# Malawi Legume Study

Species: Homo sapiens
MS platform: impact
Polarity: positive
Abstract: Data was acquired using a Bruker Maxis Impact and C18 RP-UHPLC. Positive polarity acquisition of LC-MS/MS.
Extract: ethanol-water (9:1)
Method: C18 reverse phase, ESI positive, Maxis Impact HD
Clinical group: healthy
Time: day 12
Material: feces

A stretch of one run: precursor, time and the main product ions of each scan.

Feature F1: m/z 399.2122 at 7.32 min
"m/z","norm. int. %"
"83.001","9"
"85.027","9"
"228.102","10"
"264.259","9"
"264.954","8"
"277.110","8"
"311.297","13"
"389.267","9"
"397.169","10"
"399.212","100"

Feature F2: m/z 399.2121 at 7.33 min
"m/z","norm. int. %"
"85.028","11"
"149.115","7"
"236.168","9"
"311.292","5"
"313.300","6"
"390.755","8"
"397.265","5"
"397.297","7"
"397.356","6"
"399.213","100"

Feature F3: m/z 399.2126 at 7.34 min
"m/z","norm. int. %"
"151.152","9"
"156.142","8"
"199.038","7"
"238.955","8"
"243.076","12"
"297.701","7"
"311.288","10"
"336.946","12"
"397.397","10"
"399.213","100"

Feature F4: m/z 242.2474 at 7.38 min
"m/z","norm. int. %"
"82.941","5"
"84.082","7"
"90.978","5"
"121.104","4"
"184.887","3"
"197.098","4"
"197.908","3"
"226.069","4"
"242.251","100"

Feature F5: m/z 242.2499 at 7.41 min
"m/z","norm. int. %"
"83.083","4"
"85.104","5"
"95.080","3"
"175.088","4"
"214.163","6"
"216.109","4"
"222.991","5"
"226.096","4"
"242.251","100"

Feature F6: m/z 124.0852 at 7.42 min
"m/z","norm. int. %"
"93.958","6"
"116.972","5"
"119.949","6"
"124.088","100"

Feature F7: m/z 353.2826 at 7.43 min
"m/z","norm. int. %"
"93.038","11"
"117.073","18"
"131.088","16"
"147.120","13"
"184.079","13"
"258.718","12"
"313.294","28"
"331.304","100"
"332.313","31"
"351.182","13"

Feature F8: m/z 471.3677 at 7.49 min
"m/z","norm. int. %"
"95.087","6"
"232.236","6"
"233.157","6"
"264.056","6"
"268.946","8"
"363.170","13"
"384.111","7"
"405.372","6"
"469.251","9"
"471.370","100"

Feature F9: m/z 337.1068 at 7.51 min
"m/z","norm. int. %"
"86.098","3"
"114.092","3"
"167.146","2"
"172.033","4"
"175.148","3"
"218.906","2"
"299.098","2"
"331.215","4"
"337.107","100"

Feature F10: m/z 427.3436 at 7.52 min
"m/z","norm. int. %"
"120.080","6"
"121.084","7"
"153.168","7"
"169.994","6"
"181.996","8"
"204.187","8"
"374.357","7"
"405.207","8"
"425.338","9"
"427.339","100"

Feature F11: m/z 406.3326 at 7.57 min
"m/z","norm. int. %"
"184.074","3"
"337.115","5"
"339.231","8"
"340.222","4"
"360.320","7"
"361.325","5"
"366.176","5"
"366.273","4"
"404.254","4"
"406.333","100"

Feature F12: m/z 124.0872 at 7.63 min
"m/z","norm. int. %"
"123.100","11"
"123.954","6"
"124.042","4"
"124.087","100"

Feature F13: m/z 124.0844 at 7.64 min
"m/z","norm. int. %"
"83.060","3"
"102.954","2"
"113.967","2"
"116.976","3"
"124.088","100"

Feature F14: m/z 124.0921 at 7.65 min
"m/z","norm. int. %"
"106.535","100"

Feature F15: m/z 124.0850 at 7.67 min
"m/z","norm. int. %"
"83.060","4"
"116.969","6"
"124.087","100"

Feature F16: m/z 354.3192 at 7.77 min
"m/z","norm. int. %"
"95.016","15"
"96.021","8"
"116.888","9"
"195.167","7"
"226.257","7"
"313.298","31"
"314.302","19"
"331.302","100"
"332.302","17"
"354.316","38"

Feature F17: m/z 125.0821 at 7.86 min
"m/z","norm. int. %"
"115.963","26"
"116.971","36"
"125.078","100"

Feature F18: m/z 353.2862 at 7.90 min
"m/z","norm. int. %"
"80.022","8"
"97.030","14"
"99.062","9"
"109.035","8"
"117.074","11"
"313.302","27"
"331.301","100"
"332.309","22"
"349.315","20"
"351.194","8"

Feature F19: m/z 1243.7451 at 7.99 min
"m/z","norm. int. %"
"138.054","21"
"168.070","13"
"186.075","13"
"204.085","31"
"264.269","31"
"366.139","100"
"528.194","12"
"536.502","19"
"690.241","26"
"1243.736","15"

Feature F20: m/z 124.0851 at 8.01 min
"m/z","norm. int. %"
"83.059","14"
"102.955","3"
"124.087","100"

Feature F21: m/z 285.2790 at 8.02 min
"m/z","norm. int. %"
"85.094","16"
"101.055","11"
"109.102","19"
"131.109","12"
"135.114","19"
"164.152","11"
"190.914","10"
"263.892","16"
"275.157","12"
"285.282","100"

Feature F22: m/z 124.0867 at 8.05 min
"m/z","norm. int. %"
"82.065","4"
"124.087","100"

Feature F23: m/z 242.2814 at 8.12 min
"m/z","norm. int. %"
"85.101","14"
"106.948","7"
"125.974","8"
"242.285","100"

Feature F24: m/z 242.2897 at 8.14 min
"m/z","norm. int. %"
"81.068","56"
"107.965","66"
"177.128","69"
"187.891","100"
"210.886","62"
"225.178","100"

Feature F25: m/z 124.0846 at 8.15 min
"m/z","norm. int. %"
"108.042","1"
"124.086","100"

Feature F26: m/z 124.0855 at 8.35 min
"m/z","norm. int. %"
"83.056","4"
"107.059","2"
"124.087","100"

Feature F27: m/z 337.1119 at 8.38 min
"m/z","norm. int. %"
"82.071","33"
"83.085","48"
"140.903","28"
"170.150","34"
"184.872","36"
"185.890","28"
"218.867","31"
"279.104","25"
"321.313","100"
"335.088","52"

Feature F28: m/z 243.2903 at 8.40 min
"m/z","norm. int. %"
"85.094","79"
"107.968","55"
"133.983","68"
"134.082","51"
"185.893","49"
"186.101","51"
"196.176","87"
"203.903","100"
"210.886","49"
"220.873","64"

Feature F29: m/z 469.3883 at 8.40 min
"m/z","norm. int. %"
"140.074","7"
"197.021","7"
"200.952","12"
"266.869","10"
"284.813","25"
"403.845","10"
"424.741","8"
"436.485","8"
"466.527","13"
"469.390","100"

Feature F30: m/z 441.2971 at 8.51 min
"m/z","norm. int. %"
"80.946","12"
"163.151","11"
"165.091","12"
"185.898","11"
"310.677","14"
"346.782","13"
"420.877","11"
"438.472","11"
"439.505","18"
"441.299","100"

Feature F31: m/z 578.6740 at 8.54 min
"m/z","norm. int. %"
"159.122","67"
"326.362","67"
"326.402","54"
"414.993","49"
"457.330","51"
"536.008","72"
"539.008","84"
"575.414","84"
"575.453","100"
"576.222","51"

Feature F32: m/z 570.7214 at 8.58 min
"m/z","norm. int. %"
"107.966","7"
"156.064","6"
"234.978","6"
"238.985","6"
"282.282","11"
"292.833","6"
"434.924","7"
"567.627","13"
"568.548","10"
"570.719","100"

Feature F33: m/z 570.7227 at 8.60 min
"m/z","norm. int. %"
"85.026","5"
"221.241","5"
"289.209","5"
"327.895","6"
"336.940","5"
"383.912","7"
"446.704","5"
"466.827","6"
"568.954","7"
"570.717","100"

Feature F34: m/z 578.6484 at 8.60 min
"m/z","norm. int. %"
"104.010","55"
"226.110","55"
"226.954","91"
"243.207","51"
"298.349","95"
"326.379","100"
"340.986","67"
"575.476","78"
"576.425","85"
"576.510","53"

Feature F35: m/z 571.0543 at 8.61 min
"m/z","norm. int. %"
"184.894","5"
"190.902","4"
"215.146","9"
"268.972","5"
"553.518","4"
"567.628","6"
"568.572","8"
"568.624","4"
"569.434","4"
"571.054","100"

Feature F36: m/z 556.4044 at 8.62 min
"m/z","norm. int. %"
"87.043","14"
"117.089","31"
"175.134","13"
"344.766","12"
"352.806","14"
"521.304","9"
"552.650","19"
"553.378","13"
"553.637","100"
"554.409","8"

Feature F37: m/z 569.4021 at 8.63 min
"m/z","norm. int. %"
"81.032","50"
"117.090","38"
"140.071","68"
"283.282","39"
"284.819","42"
"447.295","41"
"563.400","43"
"566.571","40"
"566.638","100"
"567.618","44"

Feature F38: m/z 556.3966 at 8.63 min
"m/z","norm. int. %"
"167.072","11"
"175.136","23"
"299.352","12"
"340.776","13"
"416.986","11"
"488.781","16"
"552.594","20"
"552.626","24"
"553.641","100"
"554.649","17"

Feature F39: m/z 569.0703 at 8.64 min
"m/z","norm. int. %"
"171.185","39"
"233.173","58"
"247.831","35"
"310.308","48"
"538.351","36"
"565.654","36"
"566.395","37"
"566.491","38"
"566.579","62"
"566.632","100"

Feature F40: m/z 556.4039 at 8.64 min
"m/z","norm. int. %"
"115.077","10"
"117.086","8"
"215.144","14"
"226.953","13"
"496.762","7"
"552.130","8"
"552.635","26"
"553.640","100"
"553.849","8"
"554.640","9"

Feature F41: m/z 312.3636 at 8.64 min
"m/z","norm. int. %"
"82.942","3"
"142.935","3"
"162.890","4"
"244.845","4"
"269.314","4"
"272.982","4"
"312.362","100"

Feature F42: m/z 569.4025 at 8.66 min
"m/z","norm. int. %"
"81.037","23"
"133.044","32"
"184.890","50"
"228.824","24"
"243.944","33"
"352.802","29"
"356.136","27"
"370.994","25"
"566.627","100"
"567.624","65"

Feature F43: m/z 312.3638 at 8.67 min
"m/z","norm. int. %"
"146.105","2"
"184.888","7"
"226.943","2"
"244.846","5"
"253.124","3"
"256.266","3"
"293.246","3"
"310.274","3"
"310.316","3"
"312.364","100"

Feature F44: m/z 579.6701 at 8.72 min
"m/z","norm. int. %"
"125.136","5"
"326.382","22"
"353.196","4"
"459.102","4"
"538.055","5"
"541.206","4"
"559.472","5"
"576.412","6"
"577.382","4"
"579.664","100"

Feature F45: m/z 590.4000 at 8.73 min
"m/z","norm. int. %"
"80.945","11"
"140.061","12"
"184.891","24"
"236.233","10"
"343.164","10"
"352.810","18"
"587.554","68"
"588.555","36"
"588.872","11"
"590.402","100"

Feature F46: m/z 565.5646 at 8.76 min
"m/z","norm. int. %"
"80.949","17"
"90.971","13"
"184.889","18"
"281.290","20"
"282.284","100"
"283.288","12"
"299.307","13"
"310.313","59"
"327.340","14"
"563.366","23"

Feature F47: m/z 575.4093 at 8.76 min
"m/z","norm. int. %"
"117.091","24"
"186.124","28"
"278.020","24"
"298.349","60"
"313.177","25"
"326.374","43"
"337.947","31"
"573.491","100"
"573.529","35"
"575.415","76"

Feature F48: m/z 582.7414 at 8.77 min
"m/z","norm. int. %"
"81.031","15"
"117.090","9"
"186.123","15"
"299.351","13"
"327.378","18"
"342.212","14"
"389.767","9"
"579.661","100"
"580.602","11"
"580.668","55"

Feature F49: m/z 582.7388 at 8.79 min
"m/z","norm. int. %"
"117.091","15"
"184.890","13"
"215.143","10"
"273.186","17"
"280.262","9"
"282.281","11"
"409.776","14"
"579.610","15"
"579.662","100"
"580.677","34"

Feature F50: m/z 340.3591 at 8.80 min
"m/z","norm. int. %"
"88.073","5"
"102.092","9"
"117.959","4"
"144.136","5"
"166.099","5"
"198.010","4"
"275.250","5"
"325.233","4"
"338.116","11"
"340.360","100"

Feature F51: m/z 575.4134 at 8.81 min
"m/z","norm. int. %"
"81.031","38"
"117.090","78"
"137.101","27"
"140.068","26"
"175.135","49"
"200.953","31"
"279.246","26"
"298.345","31"
"326.380","46"
"575.407","100"

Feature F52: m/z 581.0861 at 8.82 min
"m/z","norm. int. %"
"80.946","4"
"115.074","4"
"117.091","6"
"157.106","4"
"175.123","5"
"186.122","6"
"326.376","8"
"496.328","4"
"578.662","100"
"579.513","4"

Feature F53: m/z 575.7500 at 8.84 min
"m/z","norm. int. %"
"81.029","37"
"101.094","42"
"108.082","45"
"117.093","35"
"175.131","66"
"186.124","100"
"244.167","58"
"326.377","83"
"573.370","33"
"573.496","36"

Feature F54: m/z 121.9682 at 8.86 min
"m/z","norm. int. %"
"80.927","7"
"121.966","100"

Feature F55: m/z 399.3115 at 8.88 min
"m/z","norm. int. %"
"101.061","8"
"155.105","12"
"184.886","12"
"284.814","15"
"297.290","8"
"307.050","7"
"379.000","10"
"397.290","9"
"397.333","8"
"399.307","100"

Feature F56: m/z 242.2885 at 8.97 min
"m/z","norm. int. %"
"85.101","3"
"128.097","5"
"182.894","4"
"184.886","12"
"191.105","4"
"200.095","3"
"206.009","3"
"219.897","6"
"224.168","3"
"242.285","100"

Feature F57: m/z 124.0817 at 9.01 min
"m/z","norm. int. %"
"83.058","100"
"84.056","35"
"115.965","39"

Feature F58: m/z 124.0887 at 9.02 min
"m/z","norm. int. %"
"74.938","1"
"83.045","1"
"83.060","2"
"84.064","1"
"124.086","100"

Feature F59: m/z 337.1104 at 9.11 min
"m/z","norm. int. %"
"82.945","100"
"110.028","100"
"163.064","77"
"184.889","69"
"191.064","69"
"200.858","96"
"256.263","62"
"270.074","65"
"321.316","65"
"335.169","62"

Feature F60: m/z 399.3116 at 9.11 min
"m/z","norm. int. %"
"90.977","7"
"135.005","7"
"182.957","6"
"184.889","33"
"190.905","12"
"263.962","7"
"303.835","8"
"337.201","8"
"397.291","8"
"399.307","100"

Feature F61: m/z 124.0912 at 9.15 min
"m/z","norm. int. %"
"83.059","100"
"84.058","44"
"116.960","27"

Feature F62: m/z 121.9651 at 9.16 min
"m/z","norm. int. %"
"94.064","18"
"95.057","27"
"103.956","20"
"121.965","100"

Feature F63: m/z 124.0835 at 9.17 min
"m/z","norm. int. %"
"83.058","2"
"120.967","1"
"124.087","100"

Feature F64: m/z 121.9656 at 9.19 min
"m/z","norm. int. %"
"121.965","100"
"122.075","9"
"122.095","22"

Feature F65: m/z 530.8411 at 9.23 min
"m/z","norm. int. %"
"90.977","12"
"117.083","8"
"158.960","22"
"184.872","8"
"191.903","11"
"226.950","100"
"255.237","8"
"271.001","11"
"279.937","8"
"321.920","10"

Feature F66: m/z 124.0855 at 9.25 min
"m/z","norm. int. %"
"83.061","1"
"85.083","1"
"105.953","1"
"107.061","1"
"112.010","1"
"124.087","100"

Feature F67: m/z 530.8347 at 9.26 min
"m/z","norm. int. %"
"90.976","25"
"132.977","7"
"158.963","17"
"184.893","12"
"190.904","12"
"191.905","19"
"192.908","8"
"226.951","100"
"352.820","8"
"460.974","7"

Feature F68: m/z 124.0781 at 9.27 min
"m/z","norm. int. %"
"83.062","100"

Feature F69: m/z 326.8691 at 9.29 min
"m/z","norm. int. %"
"90.952","9"
"90.976","100"
"153.079","8"
"158.966","39"
"235.899","7"
"238.873","12"
"251.910","12"
"279.892","7"
"281.900","7"
"287.099","9"

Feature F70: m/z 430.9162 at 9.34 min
"m/z","norm. int. %"
"80.946","9"
"90.977","13"
"138.008","9"
"158.964","38"
"196.981","8"
"226.949","100"
"269.043","11"
"428.292","13"
"428.320","14"
"429.289","17"

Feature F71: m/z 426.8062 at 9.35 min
"m/z","norm. int. %"
"90.975","100"
"184.886","16"
"190.898","24"
"191.903","12"
"226.949","9"
"242.295","8"
"296.053","8"
"389.124","10"
"404.215","7"
"425.215","11"

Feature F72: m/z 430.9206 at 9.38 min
"m/z","norm. int. %"
"80.947","17"
"90.976","51"
"158.963","31"
"184.890","20"
"226.951","100"
"227.956","10"
"428.337","20"
"429.269","10"
"429.295","11"
"429.329","23"

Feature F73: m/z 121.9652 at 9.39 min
"m/z","norm. int. %"
"83.061","7"
"121.966","100"

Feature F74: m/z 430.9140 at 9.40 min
"m/z","norm. int. %"
"90.976","22"
"158.963","37"
"184.892","14"
"226.953","100"
"227.958","11"
"228.954","12"
"402.352","9"
"428.300","15"
"428.346","12"
"429.312","37"

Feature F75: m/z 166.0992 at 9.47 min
"m/z","norm. int. %"
"83.062","6"
"120.078","11"
"121.083","6"
"123.089","6"
"124.054","6"
"124.086","100"
"125.070","15"
"148.084","9"
"149.072","7"
"166.097","64"

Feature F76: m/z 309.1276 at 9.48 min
"m/z","norm. int. %"
"90.976","95"
"99.081","68"
"172.976","100"
"185.079","63"
"213.974","84"
"244.033","95"
"270.282","71"
"307.156","63"
"307.190","71"
"307.287","63"

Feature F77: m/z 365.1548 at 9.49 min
"m/z","norm. int. %"
"90.976","100"
"121.103","27"
"158.967","98"
"168.039","41"
"179.801","22"
"182.899","28"
"226.953","95"
"231.123","23"
"363.167","37"
"363.296","25"

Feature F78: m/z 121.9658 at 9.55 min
"m/z","norm. int. %"
"121.966","100"
"122.066","14"
"122.093","28"

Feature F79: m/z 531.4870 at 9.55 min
"m/z","norm. int. %"
"90.974","8"
"158.962","21"
"216.925","7"
"226.895","6"
"226.952","100"
"294.940","8"
"360.874","5"
"362.923","5"
"529.435","6"
"531.485","78"

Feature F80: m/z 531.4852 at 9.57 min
"m/z","norm. int. %"
"90.976","8"
"148.986","2"
"158.962","9"
"162.998","3"
"191.016","2"
"200.949","4"
"226.951","50"
"227.959","2"
"362.921","4"
"531.486","100"

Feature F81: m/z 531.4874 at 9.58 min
"m/z","norm. int. %"
"90.976","5"
"158.966","5"
"223.949","1"
"226.896","1"
"226.952","22"
"227.957","2"
"228.957","1"
"294.937","2"
"362.929","3"
"531.487","100"

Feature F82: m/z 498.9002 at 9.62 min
"m/z","norm. int. %"
"90.975","34"
"158.963","31"
"184.891","8"
"226.952","100"
"233.208","7"
"294.937","7"
"327.878","8"
"362.929","9"
"496.326","8"
"497.337","12"

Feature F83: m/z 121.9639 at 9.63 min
"m/z","norm. int. %"
"95.059","4"
"121.964","100"

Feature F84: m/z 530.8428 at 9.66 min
"m/z","norm. int. %"
"90.975","25"
"158.965","40"
"226.901","6"
"226.951","100"
"227.958","7"
"280.272","5"
"311.118","5"
"324.150","5"
"353.796","7"
"436.015","6"

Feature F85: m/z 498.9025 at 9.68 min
"m/z","norm. int. %"
"90.976","12"
"140.080","8"
"158.964","47"
"226.951","100"
"362.926","17"
"368.353","8"
"455.310","8"
"496.317","9"
"496.844","9"
"497.392","8"

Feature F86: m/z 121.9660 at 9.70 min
"m/z","norm. int. %"
"98.941","5"
"121.965","100"

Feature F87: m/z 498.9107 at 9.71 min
"m/z","norm. int. %"
"90.976","42"
"158.964","40"
"184.889","29"
"226.951","100"
"236.990","11"
"245.015","11"
"294.968","11"
"362.928","25"
"496.574","11"
"497.328","14"

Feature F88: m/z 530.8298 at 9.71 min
"m/z","norm. int. %"
"90.976","16"
"120.988","4"
"134.978","4"
"158.966","18"
"198.881","4"
"226.951","100"
"227.920","3"
"461.031","4"
"465.026","4"
"485.114","4"

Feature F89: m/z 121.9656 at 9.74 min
"m/z","norm. int. %"
"121.966","100"
"122.074","6"
"122.092","11"

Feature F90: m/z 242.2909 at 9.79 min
"m/z","norm. int. %"
"85.102","28"
"107.965","100"
"148.052","30"
"179.974","30"
"184.977","15"
"192.870","19"
"195.975","38"
"198.966","24"
"203.095","15"
"213.983","24"

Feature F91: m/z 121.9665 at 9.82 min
"m/z","norm. int. %"
"89.335","10"
"121.968","100"

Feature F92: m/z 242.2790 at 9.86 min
"m/z","norm. int. %"
"85.101","100"
"97.068","20"
"107.966","16"
"148.980","18"
"172.980","25"
"195.909","29"
"200.096","15"

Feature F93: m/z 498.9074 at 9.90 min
"m/z","norm. int. %"
"90.976","52"
"158.967","45"
"184.885","12"
"226.953","100"
"228.956","10"
"294.942","9"
"320.860","11"
"362.930","15"
"363.929","8"
"495.591","18"

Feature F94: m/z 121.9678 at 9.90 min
"m/z","norm. int. %"
"83.059","9"
"96.078","7"
"119.012","9"
"121.965","100"

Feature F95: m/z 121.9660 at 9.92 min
"m/z","norm. int. %"
"119.958","5"
"121.966","100"

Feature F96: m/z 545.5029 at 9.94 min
"m/z","norm. int. %"
"107.963","8"
"142.949","10"
"296.281","8"
"296.333","22"
"298.347","100"
"306.134","9"
"416.938","8"
"421.170","10"
"452.318","11"
"545.500","62"

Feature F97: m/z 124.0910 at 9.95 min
"m/z","norm. int. %"
"81.071","100"
"83.039","75"
"83.058","83"
"101.948","88"
"105.063","100"
"105.953","60"

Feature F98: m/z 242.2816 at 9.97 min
"m/z","norm. int. %"
"85.096","30"
"90.975","37"
"99.117","34"
"107.965","100"
"158.969","36"
"215.045","41"
"221.027","23"
"228.889","23"

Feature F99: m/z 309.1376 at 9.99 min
"m/z","norm. int. %"
"82.945","33"
"172.969","61"
"179.067","29"
"195.974","40"
"218.899","26"
"242.855","31"
"263.960","35"
"270.065","35"
"307.148","62"
"307.190","100"

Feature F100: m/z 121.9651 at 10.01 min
"m/z","norm. int. %"
"103.374","4"
"107.060","5"
"121.967","100"
